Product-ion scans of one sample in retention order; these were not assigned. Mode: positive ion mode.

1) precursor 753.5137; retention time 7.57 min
377.262 / 999; 378.264 / 571; 376.258 / 563; 302.182 / 91; 441.211 / 67; 398.240 / 53

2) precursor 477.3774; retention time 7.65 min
102.127 / 999; 103.131 / 267; 294.170 / 165; 293.166 / 98; 250.089 / 72; 173.095 / 57; 252.083 / 44

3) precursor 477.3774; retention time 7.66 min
461.234 / 999; 102.132 / 794; 103.115 / 183; 460.436 / 181; 377.334 / 150; 376.326 / 143; 293.199 / 129; 477.377 / 106; 294.191 / 73

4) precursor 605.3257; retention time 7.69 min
587.406 / 999; 588.479 / 782; 230.245 / 537; 265.225 / 435; 573.449 / 355; 545.290 / 326; 596.611 / 203; 376.365 / 202; 212.157 / 170; 547.412 / 136

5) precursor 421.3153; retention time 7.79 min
377.261 / 999; 376.258 / 135

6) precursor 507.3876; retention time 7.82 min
132.060 / 999; 489.394 / 256; 376.269 / 214; 490.457 / 95; 447.353 / 78; 475.355 / 74; 130.152 / 45; 420.289 / 42; 449.360 / 41

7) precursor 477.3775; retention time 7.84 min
102.049 / 999; 460.199 / 412; 376.264 / 186; 459.204 / 93; 293.106 / 82

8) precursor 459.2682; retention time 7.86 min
250.028 / 999; 173.035 / 267; 441.271 / 243; 416.162 / 142; 399.263 / 89; 401.231 / 82; 442.234 / 81; 207.096 / 72; 382.245 / 68; 398.279 / 62

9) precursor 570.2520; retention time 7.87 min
101.059 / 999; 287.148 / 945; 469.203 / 160; 570.258 / 118; 169.085 / 69; 509.234 / 54; 283.114 / 49; 470.206 / 43

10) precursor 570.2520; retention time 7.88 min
287.159 / 999; 493.284 / 299; 553.303 / 294; 552.660 / 76; 307.088 / 73; 469.229 / 69

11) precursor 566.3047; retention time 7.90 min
489.297 / 999; 303.130 / 385; 549.294 / 353; 302.142 / 352; 301.164 / 333; 488.306 / 265; 548.382 / 158; 288.137 / 121; 287.129 / 110; 289.129 / 107

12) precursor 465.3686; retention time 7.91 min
378.307 / 999; 377.314 / 816; 447.283 / 535; 376.312 / 490; 405.364 / 205; 335.670 / 202; 433.371 / 189; 403.170 / 125; 448.493 / 121; 421.021 / 107

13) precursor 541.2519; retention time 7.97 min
451.235 / 999; 469.256 / 322; 323.197 / 182; 523.343 / 152; 497.343 / 131; 341.167 / 105; 404.257 / 72; 269.130 / 66; 425.284 / 65; 201.146 / 58

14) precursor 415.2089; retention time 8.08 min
119.083 / 999; 295.134 / 246; 277.129 / 60; 127.027 / 60; 133.073 / 54; 397.262 / 50

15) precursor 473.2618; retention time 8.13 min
455.342 / 999; 456.341 / 464; 454.367 / 268; 441.276 / 247; 437.279 / 222; 413.315 / 220; 287.158 / 139; 415.309 / 133; 438.281 / 129; 466.818 / 98

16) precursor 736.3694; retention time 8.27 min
473.252 / 999; 659.363 / 638; 287.112 / 453; 701.432 / 252; 601.332 / 165; 719.410 / 107

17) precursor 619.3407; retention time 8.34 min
405.261 / 999; 601.749 / 979; 602.568 / 583; 572.349 / 464; 216.183 / 425; 587.451 / 400; 559.381 / 370; 244.225 / 369; 600.984 / 314; 561.442 / 310

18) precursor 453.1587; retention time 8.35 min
250.056 / 999; 227.067 / 119; 436.176 / 102

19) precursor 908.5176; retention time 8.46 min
801.475 / 999; 891.612 / 828; 729.492 / 593; 819.478 / 526; 873.493 / 327; 747.497 / 313; 890.723 / 169; 601.397 / 140; 401.306 / 81; 419.218 / 51

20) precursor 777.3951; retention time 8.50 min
592.640 / 999; 759.686 / 372; 717.356 / 316; 758.931 / 269; 745.513 / 258; 591.888 / 205; 760.532 / 182; 741.602 / 135; 718.615 / 120; 679.620 / 107

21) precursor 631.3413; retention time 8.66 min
613.463 / 999; 519.542 / 922; 614.444 / 865; 599.309 / 619; 492.454 / 462; 573.441 / 456; 622.914 / 424; 571.455 / 290; 612.542 / 282; 595.464 / 235

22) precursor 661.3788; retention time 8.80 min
653.017 / 999; 643.569 / 925; 602.382 / 847; 601.480 / 845; 644.507 / 800; 642.697 / 383; 603.405 / 231; 625.435 / 203; 617.321 / 187; 171.212 / 175

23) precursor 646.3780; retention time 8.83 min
601.431 / 999; 529.328 / 237; 401.284 / 146; 201.148 / 57; 600.780 / 53; 583.422 / 47

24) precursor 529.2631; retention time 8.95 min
401.245 / 999; 511.286 / 340; 329.171 / 273; 201.101 / 185; 401.873 / 67; 311.140 / 55; 383.202 / 52; 419.213 / 49

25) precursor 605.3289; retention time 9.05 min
494.320 / 999; 493.324 / 246; 135.065 / 118; 420.297 / 67; 136.025 / 49

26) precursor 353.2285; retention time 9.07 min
321.219 / 999; 335.303 / 625; 269.146 / 441; 271.147 / 290; 277.189 / 260; 307.246 / 163; 239.120 / 160; 289.189 / 126; 317.264 / 116; 293.191 / 85

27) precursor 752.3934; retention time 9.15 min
675.424 / 999; 489.282 / 762; 488.313 / 497; 487.297 / 285; 301.136 / 222; 287.102 / 180; 617.356 / 171; 302.112 / 167; 475.305 / 153; 288.130 / 131

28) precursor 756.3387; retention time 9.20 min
473.255 / 999; 287.107 / 401; 679.330 / 391; 493.213 / 306; 721.400 / 197; 739.411 / 111; 621.258 / 98; 655.395 / 65; 307.080 / 51; 656.349 / 40

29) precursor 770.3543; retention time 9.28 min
487.260 / 999; 693.312 / 637; 507.237 / 524; 301.094 / 391; 287.089 / 305; 473.267 / 211; 753.369 / 147; 635.257 / 119; 493.227 / 114; 321.097 / 107

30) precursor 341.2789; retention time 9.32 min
309.305 / 999; 291.268 / 341; 132.078 / 306; 210.177 / 233; 283.258 / 219; 269.268 / 178; 323.261 / 81; 297.278 / 64

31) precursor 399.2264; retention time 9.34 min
363.176 / 999; 381.224 / 731; 255.172 / 588; 339.209 / 338; 367.180 / 292; 299.157 / 182; 273.241 / 176; 382.296 / 168; 341.329 / 142; 267.195 / 136

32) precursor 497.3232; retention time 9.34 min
410.219 / 999; 195.099 / 75; 480.181 / 72; 229.055 / 47; 106.880 / 46

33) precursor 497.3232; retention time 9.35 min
410.276 / 999; 479.371 / 451; 439.396 / 251; 465.409 / 205; 480.297 / 192; 250.090 / 177; 437.309 / 158; 478.420 / 106; 438.436 / 74; 461.367 / 69

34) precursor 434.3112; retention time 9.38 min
417.294 / 999; 416.364 / 921; 376.284 / 186; 357.309 / 84; 334.750 / 80; 389.302 / 45

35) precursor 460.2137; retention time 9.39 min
251.183 / 999; 209.087 / 920; 207.091 / 414; 135.051 / 379; 250.099 / 269; 418.215 / 166; 415.264 / 153; 175.126 / 111; 173.080 / 98; 442.311 / 91

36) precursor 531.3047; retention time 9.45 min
513.428 / 999; 376.340 / 455; 473.326 / 376; 471.395 / 371; 514.325 / 332; 499.323 / 292; 512.654 / 273; 430.322 / 196; 387.260 / 191; 522.219 / 175

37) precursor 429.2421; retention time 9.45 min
361.081 / 999; 193.049 / 984; 194.052 / 846; 343.070 / 716; 195.054 / 602; 218.088 / 493; 217.085 / 455; 149.023 / 439; 219.091 / 410; 360.078 / 319

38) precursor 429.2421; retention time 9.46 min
412.240 / 999; 343.078 / 499; 341.062 / 306; 342.086 / 198; 411.263 / 167; 318.923 / 136; 193.003 / 131; 195.034 / 105; 194.008 / 104; 397.233 / 42

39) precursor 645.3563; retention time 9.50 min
627.482 / 999; 507.384 / 898; 609.325 / 720; 628.506 / 506; 587.392 / 488; 613.456 / 300; 626.432 / 299; 505.488 / 210; 533.583 / 210; 585.325 / 193

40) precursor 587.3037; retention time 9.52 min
387.218 / 999; 201.073 / 626; 441.272 / 513; 515.268 / 375; 187.070 / 328; 569.340 / 170; 255.129 / 166; 241.113 / 152; 401.249 / 95; 183.059 / 77

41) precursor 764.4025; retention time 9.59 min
687.448 / 999; 487.287 / 795; 501.286 / 755; 301.179 / 567; 747.442 / 300; 315.172 / 146; 287.151 / 123; 629.323 / 115; 615.320 / 80; 746.593 / 61

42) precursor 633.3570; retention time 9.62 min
588.355 / 999; 615.413 / 184; 587.311 / 176; 575.470 / 101; 616.483 / 84; 601.390 / 80; 573.414 / 78; 589.397 / 62; 520.497 / 59; 521.582 / 55

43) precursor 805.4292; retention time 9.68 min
787.498 / 999; 788.475 / 756; 620.730 / 457; 773.588 / 439; 745.408 / 382; 731.480 / 310; 747.367 / 282; 770.556 / 234; 742.459 / 223; 619.452 / 200

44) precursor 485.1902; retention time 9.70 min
467.401 / 999; 468.421 / 366; 425.309 / 342; 427.316 / 274; 453.206 / 257; 476.860 / 257; 466.435 / 224; 359.236 / 168; 171.097 / 134; 426.391 / 125

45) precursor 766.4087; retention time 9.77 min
689.437 / 999; 503.332 / 500; 749.545 / 438; 489.302 / 432; 502.345 / 324; 488.316 / 296; 301.151 / 280; 302.152 / 252; 501.348 / 190; 688.502 / 179

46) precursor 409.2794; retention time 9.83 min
391.313 / 999; 392.317 / 595; 349.199 / 350; 374.302 / 297; 377.345 / 78; 367.240 / 76; 363.263 / 73; 356.369 / 68; 390.412 / 60; 351.294 / 54

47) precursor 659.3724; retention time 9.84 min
641.511 / 999; 601.400 / 703; 547.357 / 527; 627.453 / 450; 642.490 / 421; 473.348 / 388; 640.578 / 335; 287.130 / 296; 371.237 / 292; 525.300 / 215

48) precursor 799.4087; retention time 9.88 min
741.394 / 999; 781.682 / 379; 767.448 / 253; 694.431 / 251; 695.311 / 219; 782.506 / 167; 739.370 / 152; 711.626 / 131; 723.616 / 129; 614.712 / 121

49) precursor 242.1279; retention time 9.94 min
224.140 / 999; 225.120 / 719; 77.009 / 404; 105.057 / 332; 214.117 / 279; 139.062 / 239; 183.131 / 137; 182.160 / 106; 196.182 / 101; 186.123 / 96

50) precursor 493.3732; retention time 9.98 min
392.298 / 999; 102.104 / 897; 475.366 / 181; 325.213 / 162; 476.365 / 114; 209.148 / 97; 135.083 / 92; 327.226 / 69; 435.375 / 56; 461.362 / 47

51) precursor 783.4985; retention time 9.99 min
766.439 / 999; 392.237 / 190; 765.734 / 106; 767.227 / 71

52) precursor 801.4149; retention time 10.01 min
783.549 / 999; 742.523 / 348; 743.530 / 332; 769.532 / 193; 682.379 / 126; 671.593 / 119; 741.365 / 72; 784.664 / 72; 727.917 / 63; 652.427 / 51

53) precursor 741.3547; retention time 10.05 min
651.409 / 999; 669.354 / 453; 541.370 / 253; 723.438 / 250; 697.468 / 222; 451.220 / 131; 401.297 / 130; 607.409 / 88; 201.090 / 65; 705.464 / 62

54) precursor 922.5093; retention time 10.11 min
887.552 / 999; 659.419 / 643; 473.293 / 368; 845.537 / 355; 287.138 / 168; 787.505 / 137; 701.486 / 105; 501.350 / 95; 645.429 / 75; 687.463 / 60

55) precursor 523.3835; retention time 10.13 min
132.071 / 999; 385.311 / 709; 505.228 / 595; 465.295 / 551; 463.308 / 242; 423.199 / 220; 506.256 / 128; 323.131 / 122; 491.441 / 121; 392.265 / 90

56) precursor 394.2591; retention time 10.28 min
310.201 / 999; 376.248 / 585; 309.199 / 508; 308.195 / 106; 282.199 / 82

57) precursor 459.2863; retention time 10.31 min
423.280 / 999; 403.158 / 750; 441.316 / 733; 442.243 / 627; 450.273 / 564; 450.921 / 222; 401.286 / 193; 250.140 / 187; 399.228 / 176; 427.335 / 175

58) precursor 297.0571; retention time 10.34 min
279.244 / 999; 99.092 / 183; 140.129 / 163; 233.236 / 108; 261.212 / 102; 155.114 / 88; 175.084 / 82; 279.850 / 81; 251.193 / 71

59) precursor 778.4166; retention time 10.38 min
761.479 / 999; 501.310 / 696; 701.444 / 577; 315.190 / 256; 301.181 / 235; 760.464 / 209; 515.355 / 169; 629.417 / 65

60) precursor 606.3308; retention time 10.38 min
135.080 / 999; 136.083 / 514; 209.116 / 324; 495.263 / 283; 210.120 / 261; 421.226 / 192; 420.224 / 125; 211.122 / 94; 494.261 / 92; 137.086 / 71

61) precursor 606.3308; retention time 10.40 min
495.298 / 999; 494.347 / 363; 135.043 / 118; 136.042 / 79; 493.364 / 76; 589.390 / 70; 421.259 / 59

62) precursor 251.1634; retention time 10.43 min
135.067 / 999; 233.190 / 570; 117.057 / 228; 215.175 / 86; 123.062 / 84; 177.222 / 64; 191.225 / 53; 209.105 / 51; 205.173 / 46

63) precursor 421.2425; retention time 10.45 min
319.174 / 999; 376.257 / 748; 337.179 / 199; 375.281 / 87; 403.272 / 78; 376.875 / 57; 404.283 / 41

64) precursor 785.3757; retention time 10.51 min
708.406 / 999; 502.304 / 662; 522.258 / 342; 501.296 / 339; 488.283 / 331; 768.473 / 313; 301.140 / 288; 508.259 / 283; 507.293 / 186; 487.358 / 184

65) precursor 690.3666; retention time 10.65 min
473.290 / 999; 427.275 / 761; 613.386 / 746; 287.132 / 524; 673.491 / 401; 241.120 / 370; 487.287 / 280; 601.318 / 243; 373.207 / 189; 555.357 / 173

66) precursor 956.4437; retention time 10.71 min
673.387 / 999; 693.365 / 819; 879.450 / 703; 487.254 / 637; 473.245 / 294; 287.090 / 286; 507.269 / 264; 821.408 / 263; 301.107 / 257; 679.446 / 162

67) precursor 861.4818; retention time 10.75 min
802.618 / 999; 801.540 / 846; 843.603 / 686; 803.533 / 362; 731.528 / 250; 730.616 / 201; 774.495 / 201; 844.628 / 194; 535.588 / 192; 602.588 / 187

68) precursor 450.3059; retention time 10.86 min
392.267 / 999; 283.075 / 769; 415.203 / 309; 191.073 / 258; 432.307 / 241; 409.228 / 166; 276.221 / 164; 390.243 / 135; 376.375 / 135; 433.215 / 126

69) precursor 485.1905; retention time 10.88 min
467.352 / 999; 468.317 / 465; 476.839 / 335; 453.264 / 304; 466.357 / 271; 425.270 / 254; 427.393 / 228; 265.206 / 147; 449.359 / 139; 277.186 / 136

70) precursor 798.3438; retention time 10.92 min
694.265 / 999; 679.242 / 112; 422.184 / 102; 115.075 / 97; 666.259 / 92; 407.160 / 67; 589.220 / 58; 409.189 / 48

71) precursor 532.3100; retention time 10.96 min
515.338 / 999; 455.275 / 764; 315.179 / 727; 255.154 / 650; 461.210 / 465; 514.627 / 214; 115.033 / 174; 401.266 / 137; 201.079 / 134; 443.255 / 63

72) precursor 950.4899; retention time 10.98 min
873.547 / 999; 687.407 / 927; 673.453 / 789; 487.312 / 673; 301.174 / 413; 501.308 / 366; 815.490 / 192; 933.563 / 165; 287.144 / 145; 801.456 / 117

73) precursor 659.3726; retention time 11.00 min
642.437 / 999; 641.510 / 861; 601.246 / 470; 547.547 / 321; 627.455 / 305; 599.431 / 252; 287.146 / 237; 615.232 / 184; 616.527 / 156; 650.158 / 143

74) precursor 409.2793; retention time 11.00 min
199.075 / 999; 193.049 / 306; 149.059 / 121; 243.101 / 102; 149.023 / 96; 357.276 / 64; 377.264 / 56; 140.107 / 52; 123.116 / 48; 140.143 / 46

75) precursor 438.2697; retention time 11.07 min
338.231 / 999; 309.199 / 591; 393.257 / 543; 375.246 / 421; 298.200 / 403; 308.196 / 230; 96.081 / 224; 97.084 / 94; 229.079 / 69; 392.252 / 60

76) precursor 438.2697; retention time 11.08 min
421.293 / 999; 393.332 / 487; 420.429 / 153; 338.310 / 120; 392.291 / 68

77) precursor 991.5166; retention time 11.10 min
991.506 / 999; 974.740 / 203; 947.457 / 177; 973.818 / 164; 665.435 / 123; 221.256 / 122; 938.972 / 118; 928.719 / 116; 933.506 / 112; 973.121 / 111

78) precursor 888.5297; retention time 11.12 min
801.452 / 999; 729.362 / 199; 870.621 / 125; 601.418 / 69; 853.619 / 66; 871.484 / 59; 401.329 / 58; 856.866 / 49; 783.594 / 45; 853.006 / 42

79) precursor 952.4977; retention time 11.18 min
875.532 / 999; 689.426 / 771; 675.415 / 442; 688.439 / 432; 488.270 / 310; 489.276 / 288; 487.276 / 275; 301.129 / 240; 674.379 / 228; 817.463 / 211

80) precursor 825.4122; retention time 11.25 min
808.608 / 999; 807.534 / 954; 781.194 / 534; 765.855 / 478

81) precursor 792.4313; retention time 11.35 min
775.477 / 999; 515.350 / 307; 715.460 / 201; 315.207 / 185

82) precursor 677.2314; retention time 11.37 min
677.238 / 999; 105.070 / 215; 133.086 / 167; 227.200 / 166; 228.202 / 133; 636.295 / 79; 586.998 / 78; 174.207 / 72; 424.296 / 71; 231.196 / 70

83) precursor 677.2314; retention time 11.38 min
668.243 / 999; 659.318 / 584; 660.578 / 200; 659.939 / 163; 669.150 / 133; 615.869 / 120; 616.613 / 108; 617.503 / 87; 645.505 / 80; 565.553 / 77

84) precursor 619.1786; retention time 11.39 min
533.154 / 999; 602.382 / 954; 192.982 / 626; 601.384 / 460; 385.092 / 450; 148.951 / 332; 341.086 / 140; 453.205 / 134; 235.080 / 90; 261.096 / 70

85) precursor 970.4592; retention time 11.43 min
893.463 / 999; 687.396 / 942; 707.366 / 814; 487.271 / 738; 301.121 / 510; 501.288 / 493; 693.376 / 476; 673.417 / 408; 507.229 / 383; 287.119 / 215

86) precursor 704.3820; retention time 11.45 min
487.296 / 999; 627.397 / 752; 441.275 / 688; 301.155 / 493; 241.124 / 338; 427.248 / 297; 687.439 / 181; 287.152 / 181; 615.337 / 173; 501.303 / 168

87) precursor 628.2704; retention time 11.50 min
494.226 / 999; 534.259 / 493; 419.224 / 487; 327.194 / 160; 135.027 / 129; 619.313 / 116; 265.079 / 66; 457.275 / 65; 250.044 / 56; 325.173 / 52

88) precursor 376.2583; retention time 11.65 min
358.282 / 999; 293.186 / 738; 302.193 / 393; 359.201 / 298; 306.185 / 249; 209.140 / 200; 316.223 / 161; 357.339 / 142; 341.241 / 131; 344.354 / 120

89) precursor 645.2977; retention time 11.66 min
534.288 / 999; 628.412 / 376; 627.617 / 162; 250.086 / 107; 135.019 / 90; 507.412 / 69; 419.268 / 68; 535.013 / 43

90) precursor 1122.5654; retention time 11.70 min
859.482 / 999; 673.405 / 618; 1045.652 / 478; 659.383 / 323; 473.254 / 295; 487.273 / 282; 987.630 / 194; 845.525 / 186; 287.138 / 133; 801.547 / 81

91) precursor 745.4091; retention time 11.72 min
728.264 / 999; 727.324 / 605; 687.541 / 410; 685.405 / 336; 713.556 / 196; 733.856 / 178; 373.233 / 162; 710.466 / 160; 686.657 / 145; 703.378 / 113

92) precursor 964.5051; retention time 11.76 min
687.440 / 999; 947.585 / 929; 887.570 / 814; 501.342 / 619; 701.469 / 539; 301.153 / 322; 487.320 / 306; 946.624 / 246; 315.205 / 225; 815.507 / 168

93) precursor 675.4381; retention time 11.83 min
667.038 / 999; 658.570 / 619; 227.167 / 266; 657.688 / 84; 675.447 / 41

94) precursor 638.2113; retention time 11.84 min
621.185 / 999; 149.023 / 179; 193.049 / 161; 194.052 / 93; 150.026 / 71; 535.112 / 70

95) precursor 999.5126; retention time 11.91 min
941.560 / 999; 940.949 / 247; 851.458 / 233; 651.383 / 219; 869.488 / 145; 673.459 / 103; 650.402 / 102; 939.676 / 79; 981.648 / 77; 897.496 / 68

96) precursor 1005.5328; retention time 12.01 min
987.830 / 999; 988.498 / 850; 679.411 / 509; 943.467 / 397; 677.400 / 360; 931.578 / 321; 946.681 / 312; 970.713 / 295; 944.106 / 278; 947.559 / 221

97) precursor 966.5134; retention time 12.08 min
889.571 / 999; 689.445 / 601; 703.469 / 594; 688.452 / 369; 502.312 / 343; 702.461 / 336; 503.307 / 304; 501.316 / 268; 301.111 / 234; 888.667 / 175

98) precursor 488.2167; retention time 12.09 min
471.190 / 999; 385.117 / 487; 227.083 / 163; 384.115 / 141; 236.099 / 87; 237.102 / 66; 376.272 / 53; 149.023 / 53; 101.060 / 47; 235.098 / 45

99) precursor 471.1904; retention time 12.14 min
384.181 / 999; 383.251 / 254; 385.103 / 219; 236.151 / 105; 235.121 / 93; 149.046 / 65; 298.092 / 60; 218.104 / 56; 217.135 / 52

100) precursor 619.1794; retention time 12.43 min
533.156 / 999; 193.045 / 404; 385.095 / 189; 602.392 / 186; 148.984 / 184; 601.362 / 97; 619.179 / 93; 341.048 / 89

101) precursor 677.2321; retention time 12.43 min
140.143 / 999; 474.390 / 254; 645.478 / 130; 538.370 / 127; 572.463 / 56; 556.472 / 45; 643.498 / 44; 564.389 / 43

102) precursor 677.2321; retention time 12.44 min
538.381 / 999; 565.447 / 452; 659.491 / 365; 572.508 / 253; 645.537 / 247; 597.488 / 185; 643.545 / 185; 474.409 / 172; 665.960 / 146; 630.630 / 131

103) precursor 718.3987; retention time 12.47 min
501.331 / 999; 641.425 / 652; 441.314 / 514; 301.190 / 416; 455.310 / 349; 255.174 / 314; 315.203 / 228; 629.349 / 190; 387.273 / 156; 701.472 / 144

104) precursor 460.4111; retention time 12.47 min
460.411 / 999; 140.143 / 280; 348.286 / 244; 321.275 / 120; 347.291 / 56; 209.150 / 18; 235.166 / 12

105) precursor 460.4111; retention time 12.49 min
348.314 / 999; 321.298 / 318; 140.107 / 95; 347.347 / 75; 349.004 / 59

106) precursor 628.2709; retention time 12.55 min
494.278 / 999; 419.256 / 473; 534.291 / 445; 327.207 / 167; 135.048 / 121; 457.323 / 73; 265.103 / 67; 250.082 / 65; 325.228 / 52; 207.077 / 46

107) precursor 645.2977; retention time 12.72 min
534.263 / 999; 628.324 / 295; 250.065 / 105; 135.011 / 97; 419.254 / 71; 534.943 / 45

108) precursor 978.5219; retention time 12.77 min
961.613 / 999; 701.460 / 923; 901.596 / 606; 960.719 / 490; 501.342 / 476; 515.373 / 314; 315.189 / 272; 715.482 / 252; 301.171 / 174; 829.532 / 115

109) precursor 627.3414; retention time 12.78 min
489.455 / 999; 609.348 / 849; 610.246 / 476; 595.275 / 466; 569.493 / 452; 618.802 / 350; 527.023 / 333; 341.369 / 281; 591.433 / 262; 551.549 / 176

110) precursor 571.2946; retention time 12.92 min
326.220 / 999; 286.174 / 887; 285.190 / 747; 325.232 / 604; 327.239 / 599; 135.056 / 580; 328.248 / 538; 136.040 / 252; 265.174 / 242; 266.163 / 239

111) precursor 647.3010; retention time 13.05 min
536.295 / 999; 630.359 / 364; 535.360 / 352; 629.623 / 121; 135.040 / 93; 509.483 / 85; 534.346 / 65; 252.089 / 51; 536.981 / 45; 250.101 / 45

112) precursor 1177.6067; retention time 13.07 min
894.574 / 999; 609.325 / 963; 607.373 / 951; 608.358 / 904; 1160.759 / 638; 1077.703 / 601; 1159.711 / 545; 691.316 / 457; 1100.790 / 440; 893.605 / 428

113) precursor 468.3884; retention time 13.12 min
401.122 / 999; 149.023 / 673; 217.085 / 565; 235.096 / 313; 383.112 / 222; 297.039 / 139; 199.075 / 46; 303.159 / 41

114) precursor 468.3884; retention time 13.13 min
383.153 / 999; 451.379 / 809; 235.106 / 214; 401.097 / 81; 383.824 / 55; 199.077 / 48

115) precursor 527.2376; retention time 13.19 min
509.424 / 999; 510.355 / 548; 467.336 / 282; 495.250 / 224; 508.594 / 180; 469.425 / 173; 453.355 / 123; 518.813 / 122; 481.366 / 91; 491.434 / 83

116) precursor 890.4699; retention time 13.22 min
673.408 / 999; 487.297 / 543; 627.403 / 513; 813.513 / 352; 801.474 / 251; 701.432 / 239; 427.266 / 229; 573.378 / 212; 441.321 / 211; 301.146 / 193

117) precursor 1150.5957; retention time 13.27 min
687.378 / 999; 1073.694 / 953; 887.644 / 951; 873.489 / 773; 501.260 / 553; 1133.734 / 516; 487.248 / 512; 701.417 / 370; 673.350 / 343; 301.101 / 335

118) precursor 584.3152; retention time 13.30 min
545.839 / 999; 452.805 / 838; 445.736 / 444; 301.160 / 212; 575.181 / 156; 278.109 / 80; 264.087 / 65; 315.181 / 64; 566.553 / 63; 567.477 / 63

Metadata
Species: Homo sapiens
Acquired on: LTQ Orbitrap Velos
Study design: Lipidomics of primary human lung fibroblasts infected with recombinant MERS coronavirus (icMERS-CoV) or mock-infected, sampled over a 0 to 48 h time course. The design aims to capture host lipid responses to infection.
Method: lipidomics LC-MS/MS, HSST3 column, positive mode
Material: primary lung fibroblasts
Time: 0 h
Treatment: icMERS-CoV infection
Study: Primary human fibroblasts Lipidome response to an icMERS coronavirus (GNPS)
